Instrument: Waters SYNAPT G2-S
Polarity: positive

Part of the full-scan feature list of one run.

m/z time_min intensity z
230.242 0.60 4.0e2 -
334.327 0.62 6.9e2 -
1058.246 0.62 6.1e2 1
281.143 0.63 5.0e2 -
1130.244 0.64 4.5e2 -
1095.275 0.65 6.6e2 -
262.053 0.65 5.4e2 -
1169.280 0.65 5.2e2 -
950.230 0.67 4.9e2 1
107.014 0.67 5.1e2 -
801.216 0.67 4.2e2 -
163.038 0.68 6.6e2 -
252.030 0.68 6.4e2 -
1169.292 0.68 6.2e2 -
113.004 0.68 6.0e2 -
875.230 0.68 6.0e2 -
1096.277 0.68 5.8e2 -
236.988 0.68 3.7e2 -
297.137 0.68 5.6e2 -
538.138 0.68 4.8e2 -
1022.241 0.68 4.1e2 -
762.192 0.68 3.9e2 -
455.101 0.69 4.4e2 -
984.222 0.70 4.3e2 -
1097.268 0.70 6.7e2 -
337.087 0.73 5.5e2 -
949.251 0.77 5.7e2 -
240.263 0.77 4.4e2 -
265.194 0.78 7.0e2 -
874.237 0.78 4.8e2 -
1057.234 0.78 4.1e2 -
445.074 0.78 3.9e2 -
1021.241 0.79 3.7e2 -
910.213 0.80 4.9e2 -
113.106 0.80 4.5e2 -
688.167 0.81 6.1e2 -
463.092 0.81 4.1e2 -
948.251 0.81 6.7e2 -
1131.247 0.81 4.2e2 -
262.054 0.82 6.3e2 -
1021.263 0.83 7.1e2 -
799.201 0.83 4.7e2 -
836.192 0.83 4.4e2 -
455.101 0.84 5.0e2 -
459.455 0.84 4.6e2 -
237.059 0.84 4.1e2 -
1024.256 0.85 5.3e2 -
1096.273 0.86 7.9e2 -
983.221 0.86 7.2e2 -
949.253 0.86 6.6e2 -
354.157 0.86 4.2e2 -
537.140 0.86 7.4e2 -
1058.240 0.86 5.2e2 -
219.007 0.86 4.2e2 -
337.082 0.87 5.2e2 -
1097.272 0.87 7.2e2 -
361.081 0.89 4.5e2 -
250.074 0.89 4.6e2 -
212.088 0.96 4.9e2 -
1056.265 0.97 3.7e2 -
250.071 0.97 5.9e2 -
445.079 0.97 4.3e2 -
237.055 0.97 8.1e2 -
799.217 0.97 5.0e2 -
1171.297 0.98 4.2e2 -
173.059 0.99 6.0e2 -
538.140 0.99 5.8e2 -
1058.245 0.99 4.4e2 -
874.227 1.00 7.7e2 -
163.038 1.00 6.7e2 -
459.457 1.00 5.7e2 -
262.056 1.00 5.6e2 -
800.212 1.00 5.2e2 -
875.215 1.00 4.1e2 -
762.185 1.01 5.5e2 -
297.137 1.01 4.3e2 -
802.208 1.01 4.0e2 -
613.155 1.02 6.5e2 -
909.227 1.03 5.6e2 -
876.224 1.03 5.1e2 1
252.030 1.04 4.5e2 -
291.120 1.04 4.9e2 -
253.028 1.04 4.0e2 -
950.252 1.04 4.0e2 -
1022.243 1.05 6.3e2 -
1099.267 1.05 4.6e2 -
313.028 1.05 4.3e2 -
720.266 1.06 3.7e2 -
875.234 1.06 6.3e2 -
1130.244 1.06 4.3e2 -
253.025 1.06 4.3e2 -
324.183 1.06 4.1e2 -
537.143 1.09 8.1e2 -
98.974 1.09 4.4e2 -
147.044 1.10 5.0e2 -
113.004 1.11 8.2e2 -
1130.271 1.11 6.3e2 -
161.047 1.11 5.5e2 -
949.247 1.11 7.4e2 -
195.156 1.11 6.6e2 -
1022.269 1.11 5.6e2 -
947.256 1.11 4.2e2 -
281.144 1.11 5.5e2 -
107.015 1.11 5.3e2 -
230.242 1.11 4.6e2 -
1059.245 1.11 4.4e2 -
762.178 1.12 5.2e2 -
1129.248 1.12 3.8e2 -
1021.250 1.12 8.3e2 1
950.242 1.12 6.0e2 -
982.213 1.12 4.5e2 -
799.207 1.13 6.7e2 -
127.019 1.13 3.7e2 -
136.009 1.14 4.6e2 -
236.988 1.14 4.2e2 -
262.052 1.14 5.2e2 -
1024.268 1.14 3.9e2 -
550.605 1.15 5.1e2 -
429.105 1.15 4.4e2 -
1057.246 1.15 7.0e2 -
835.192 1.18 6.5e2 -
874.237 1.18 5.0e2 -
337.082 1.18 4.8e2 -
537.149 1.18 4.1e2 -
1095.273 1.18 6.9e2 -
81.070 1.18 4.2e2 -
212.089 1.20 4.1e2 -
87.091 1.20 4.1e2 -
324.184 1.20 3.9e2 -
132.016 1.21 4.2e2 -
411.094 1.21 3.8e2 -
836.197 1.22 6.7e2 -
762.175 1.22 3.7e2 -
910.206 1.23 4.4e2 -
1131.257 1.23 6.6e2 1
1098.273 1.23 4.8e2 -
613.161 1.23 4.4e2 -
250.072 1.28 6.2e2 -
1171.286 1.28 6.1e2 1
445.078 1.28 4.0e2 -
1096.278 1.28 7.4e2 -
250.070 1.28 5.8e2 -
173.172 1.28 4.4e2 -
178.057 1.28 4.1e2 -
1057.256 1.29 8.3e2 1
1021.257 1.29 8.1e2 -
909.210 1.29 6.7e2 -
361.081 1.29 5.7e2 -
219.008 1.29 4.6e2 -
62.990 1.29 4.5e2 -
800.207 1.29 3.9e2 -
875.225 1.29 7.7e2 -
459.456 1.29 7.2e2 -
253.027 1.29 4.7e2 -
1022.246 1.31 7.2e2 -
240.261 1.31 5.9e2 -
212.133 1.32 3.8e2 -
950.237 1.32 5.5e2 -
242.277 1.32 5.4e2 -
161.050 1.32 4.6e2 -
538.141 1.33 6.4e2 -
217.044 1.33 4.5e2 -
1055.235 1.34 7.3e2 -
908.203 1.34 5.7e2 -
262.054 1.34 6.6e2 -
71.050 1.34 6.2e2 -
469.166 1.34 6.1e2 -
801.209 1.35 5.0e2 1
113.106 1.35 4.5e2 -
132.014 1.35 4.3e2 -
710.172 1.35 3.8e2 -
687.180 1.35 4.2e2 -
411.098 1.35 4.0e2 -
1169.292 1.35 3.9e2 -
279.127 1.36 4.1e2 -
1097.280 1.37 5.9e2 -
612.146 1.37 4.6e2 -
113.005 1.37 4.5e2 -
835.204 1.38 7.6e2 1
265.192 1.38 3.9e2 -
104.999 1.38 7.9e2 -
487.487 1.38 4.0e2 -
253.025 1.42 4.8e2 -
161.048 1.42 4.6e2 -
951.238 1.42 3.8e2 -
459.459 1.44 4.8e2 -
949.223 1.45 5.4e2 -
463.087 1.48 5.4e2 -
355.057 1.48 3.8e2 -
1057.230 1.48 4.5e2 -
442.158 1.48 6.5e2 -
1096.271 1.49 6.9e2 -
984.229 1.49 5.9e2 -
515.515 1.49 5.0e2 -
230.242 1.49 3.9e2 -
150.024 1.49 3.7e2 -
909.216 1.49 7.9e2 -
835.208 1.49 5.4e2 -
720.269 1.49 4.8e2 -
835.186 1.49 4.6e2 -
354.157 1.49 4.3e2 -
1131.259 1.49 5.8e2 -
1095.280 1.50 7.4e2 -
613.154 1.50 6.5e2 -
1096.257 1.50 3.8e2 -
329.001 1.50 4.9e2 -
297.139 1.50 4.8e2 -
836.196 1.50 4.5e2 -
876.216 1.50 4.0e2 -
688.172 1.50 3.9e2 -
799.209 1.50 7.2e2 -
949.249 1.50 6.8e2 -
262.054 1.50 6.0e2 -
948.253 1.50 5.0e2 -
486.188 1.50 4.8e2 -
265.194 1.51 5.9e2 -
313.026 1.51 4.4e2 -
1098.266 1.52 4.4e2 -
710.177 1.52 4.4e2 -
874.234 1.53 6.2e2 -
445.076 1.53 5.7e2 -
1172.295 1.53 4.0e2 -
250.073 1.53 4.9e2 -
262.057 1.53 4.4e2 -
79.054 1.53 4.1e2 -
101.004 1.53 4.0e2 -
152.116 1.53 7.8e2 -
1169.286 1.53 5.5e2 -
221.076 1.53 5.3e2 -
284.319 1.55 4.6e2 -
411.095 1.56 4.2e2 -
801.207 1.56 5.9e2 -
762.172 1.56 4.3e2 -
337.086 1.56 6.2e2 -
240.262 1.56 5.7e2 -
949.246 1.58 7.8e2 1
237.058 1.58 5.0e2 -
1098.276 1.58 4.2e2 -
313.030 1.59 4.6e2 -
800.215 1.61 5.1e2 1
515.515 1.64 6.8e2 -
910.215 1.66 5.0e2 -
81.070 1.66 4.4e2 -
445.079 1.66 3.8e2 -
947.251 1.66 6.7e2 -
442.162 1.67 5.6e2 -
1058.235 1.68 4.5e2 -
948.250 1.68 7.8e2 -
1022.262 1.68 7.8e2 -
950.237 1.68 6.2e2 1
836.198 1.68 4.9e2 -
876.223 1.68 4.6e2 -
1054.255 1.69 7.2e2 -
1021.243 1.69 4.5e2 -
1173.278 1.69 3.9e2 -
983.230 1.69 7.9e2 1
107.015 1.69 7.6e2 -
1170.285 1.70 5.3e2 -
949.237 1.70 7.7e2 -
337.083 1.70 6.5e2 -
137.005 1.70 4.5e2 -
1095.287 1.70 4.2e2 -
469.162 1.70 4.1e2 -
1128.275 1.72 4.2e2 -
487.487 1.72 3.8e2 -
281.143 1.74 5.3e2 -
799.222 1.74 3.9e2 -
910.209 1.75 5.7e2 1
538.143 1.75 5.6e2 -
762.184 1.75 5.4e2 -
1169.278 1.75 5.1e2 -
1095.274 1.75 7.3e2 -
1171.284 1.75 5.0e2 -
212.133 1.75 4.1e2 -
313.027 1.75 3.7e2 -
1022.269 1.76 4.9e2 -
1097.280 1.79 4.4e2 -
801.210 1.80 4.2e2 -
1128.265 1.81 7.6e2 -
550.606 1.81 6.6e2 -
909.227 1.81 5.5e2 1
983.233 1.81 7.5e2 -
1058.247 1.81 5.0e2 1
427.061 1.81 4.4e2 -
347.169 1.81 4.0e2 -
252.031 1.81 5.6e2 -
445.077 1.81 5.4e2 -
429.106 1.81 4.5e2 -
362.355 1.81 4.1e2 -
252.027 1.83 5.4e2 -
265.196 1.84 5.7e2 -
1021.260 1.86 7.7e2 -
427.068 1.86 4.8e2 -
212.088 1.86 3.7e2 -
136.009 1.87 5.0e2 -
297.139 1.87 5.0e2 -
800.215 1.87 4.6e2 -
1023.257 1.87 7.8e2 -
537.143 1.87 7.2e2 -
447.114 1.87 6.4e2 -
1131.265 1.87 6.0e2 -
950.242 1.87 5.1e2 -
324.183 1.87 5.1e2 -
354.154 1.87 4.4e2 -
1095.277 1.87 5.4e2 -
835.207 1.88 8.3e2 -
376.285 1.88 6.2e2 -
219.010 1.89 3.8e2 -
434.288 1.91 7.9e2 -
240.261 1.91 6.0e2 -
102.090 1.91 5.8e2 -
589.434 1.93 8.2e2 -
574.440 1.93 7.4e2 -
347.212 1.93 5.4e2 -
736.507 1.93 4.4e2 -
1095.268 1.97 6.3e2 -
1131.248 1.97 3.9e2 -
1128.268 1.99 4.1e2 -
761.193 2.01 5.9e2 -
219.081 2.01 3.9e2 -
163.041 2.01 3.7e2 -
173.059 2.01 6.3e2 -
230.101 2.01 5.7e2 -
221.170 2.01 4.0e2 -
1132.271 2.01 3.7e2 -
1096.266 2.03 4.9e2 -
874.240 2.03 4.7e2 -
237.050 2.03 8.1e2 -
1055.237 2.03 6.9e2 -
1170.291 2.04 5.2e2 1
762.187 2.04 4.1e2 -
550.606 2.05 5.7e2 -
262.052 2.05 5.9e2 -
324.184 2.05 4.0e2 -
875.226 2.05 7.9e2 -
688.165 2.05 5.2e2 -
469.162 2.05 5.1e2 -
169.140 2.05 4.2e2 -
291.120 2.05 4.0e2 -
1128.259 2.09 8.1e2 1
288.279 2.09 4.6e2 -
799.215 2.09 4.2e2 -
471.073 2.09 4.0e2 -
236.989 2.09 4.0e2 -
1023.242 2.09 5.3e2 -
517.278 2.10 6.4e2 -
488.283 2.10 4.5e2 -
1169.284 2.14 5.3e2 -
1131.250 2.14 3.8e2 -
1130.265 2.15 6.4e2 -
195.155 2.15 5.2e2 -
1132.260 2.15 5.6e2 -
272.285 2.16 4.9e2 -
687.181 2.16 4.4e2 -
799.207 2.16 7.8e2 -
163.038 2.16 7.7e2 -
613.149 2.19 4.9e2 -
238.115 2.21 6.9e2 -
284.321 2.21 6.8e2 -
984.231 2.21 4.5e2 -
486.190 2.21 4.2e2 -
538.140 2.21 5.8e2 -
873.210 2.22 3.8e2 1
1128.268 2.23 4.7e2 -
836.198 2.24 6.8e2 -
263.049 2.24 4.3e2 -
313.027 2.24 4.1e2 -
950.238 2.25 5.4e2 -
1024.246 2.25 4.5e2 -
876.227 2.25 4.5e2 -
762.182 2.25 5.9e2 -
910.212 2.25 4.9e2 -
983.218 2.25 5.7e2 -
1130.267 2.25 4.6e2 -
710.172 2.25 4.4e2 -
240.261 2.26 5.2e2 -
236.988 2.26 4.0e2 -
427.061 2.26 3.9e2 -
1095.256 2.26 3.8e2 -
169.141 2.27 5.9e2 -
875.214 2.28 5.0e2 1
62.990 2.34 4.0e2 -
133.029 2.36 8.2e2 -
1096.279 2.36 4.4e2 -
801.209 2.36 4.0e2 -
279.127 2.36 5.6e2 -
799.200 2.36 4.7e2 -
984.226 2.38 3.7e2 -
219.007 2.38 6.2e2 -
258.271 2.38 5.0e2 -
134.024 2.38 4.4e2 -
178.056 2.38 3.8e2 -
238.103 2.38 3.8e2 -
910.222 2.39 4.6e2 -
983.218 2.39 4.3e2 -
1054.233 2.39 3.8e2 -
253.025 2.40 5.3e2 -
1054.258 2.40 4.0e2 -
101.004 2.40 3.8e2 -
538.145 2.40 5.3e2 1
